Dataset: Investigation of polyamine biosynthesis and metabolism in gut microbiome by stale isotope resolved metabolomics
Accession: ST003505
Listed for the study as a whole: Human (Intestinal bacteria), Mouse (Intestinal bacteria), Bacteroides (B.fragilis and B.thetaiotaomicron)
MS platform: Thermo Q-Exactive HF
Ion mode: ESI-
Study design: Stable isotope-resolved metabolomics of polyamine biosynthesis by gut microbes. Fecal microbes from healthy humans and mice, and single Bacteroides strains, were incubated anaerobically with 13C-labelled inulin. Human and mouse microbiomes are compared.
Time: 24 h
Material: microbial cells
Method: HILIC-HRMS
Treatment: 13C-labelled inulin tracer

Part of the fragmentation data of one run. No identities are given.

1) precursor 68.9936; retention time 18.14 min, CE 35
40-100% | 68.9936
0-10% | 57.9512

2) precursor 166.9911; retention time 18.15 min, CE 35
40-100% | 68.9936
0-10% | 166.9912

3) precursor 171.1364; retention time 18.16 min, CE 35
40-100% | 171.1365
10-40% | 127.0741
0-10% | 96.9576 / 99.9235 / 128.0776

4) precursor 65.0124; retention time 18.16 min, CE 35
40-100% | 65.0124
0-10% | 63.9905 / 64.0045

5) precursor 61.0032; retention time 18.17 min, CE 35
40-100% | 60.9911

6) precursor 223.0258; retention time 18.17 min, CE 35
40-100% | 223.0258
0-10% | 74.9884 / 92.9990 / 149.0070 / 156.9404 / 206.9947

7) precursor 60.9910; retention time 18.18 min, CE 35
40-100% | 60.9911

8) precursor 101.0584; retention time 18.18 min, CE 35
40-100% | 101.0584
10-40% | 56.9938
0-10% | 60.9910 / 61.9861

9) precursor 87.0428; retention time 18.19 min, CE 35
40-100% | 87.0429
0-10% | 60.3826 / 64.0623

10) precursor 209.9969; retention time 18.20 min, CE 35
40-100% | 68.9938 / 121.0272 / 166.0519 / 166.9911
10-40% | 104.9934 / 135.9537 / 138.9858 / 142.9904 / 170.9858 / 202.0042

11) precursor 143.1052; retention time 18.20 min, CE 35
40-100% | 143.1053
0-10% | 78.9980 / 80.9146 / 99.0428 / 99.9233 / 100.9736 / 141.1261

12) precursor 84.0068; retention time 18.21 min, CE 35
40-100% | 72.8351

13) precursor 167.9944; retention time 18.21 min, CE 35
40-100% | 68.9936
0-10% | 69.9969

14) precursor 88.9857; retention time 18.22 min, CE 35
40-100% | 60.9911 / 88.9857
10-40% | 73.0092
0-10% | 59.0118

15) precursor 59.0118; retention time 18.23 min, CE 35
40-100% | 59.0118
0-10% | 57.9736

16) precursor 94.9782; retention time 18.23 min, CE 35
40-100% | 94.9783
10-40% | 76.9678

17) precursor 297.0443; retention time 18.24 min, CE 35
40-100% | 149.0071 / 264.9820 / 297.0445
10-40% | 281.0131
0-10% | 74.9883 / 150.0068 / 223.0253 / 265.9827 / 282.0136 / 282.9918

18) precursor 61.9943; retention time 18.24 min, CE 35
40-100% | 60.9911
10-40% | 61.9863

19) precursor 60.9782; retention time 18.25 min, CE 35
40-100% | 60.9911

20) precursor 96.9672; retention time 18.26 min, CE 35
40-100% | 78.9568
10-40% | 96.9674

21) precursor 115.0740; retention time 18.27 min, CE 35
40-100% | 115.0741
10-40% | 71.0117 / 83.0116
0-10% | 59.0119 / 71.0478

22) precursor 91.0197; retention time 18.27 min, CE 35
40-100% | 74.9886
10-40% | 91.0198
0-10% | 59.9652 / 75.9600 / 75.9881

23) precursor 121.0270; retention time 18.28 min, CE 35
40-100% | 93.0323
10-40% | 121.0271
0-10% | 94.0355

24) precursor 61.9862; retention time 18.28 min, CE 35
40-100% | 61.9863
0-10% | 56.9216

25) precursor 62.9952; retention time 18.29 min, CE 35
40-100% | 61.9863
10-40% | 62.9953

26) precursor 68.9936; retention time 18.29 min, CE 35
40-100% | 68.9936
0-10% | 68.0121

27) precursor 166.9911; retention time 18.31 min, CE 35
40-100% | 68.9936
0-10% | 166.9911

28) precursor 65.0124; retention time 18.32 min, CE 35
40-100% | 65.0124
0-10% | 63.9905 / 64.0046

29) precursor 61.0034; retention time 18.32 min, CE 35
40-100% | 60.9911

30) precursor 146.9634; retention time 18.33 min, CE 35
40-100% | 61.9863
0-10% | 68.9936 / 87.0067
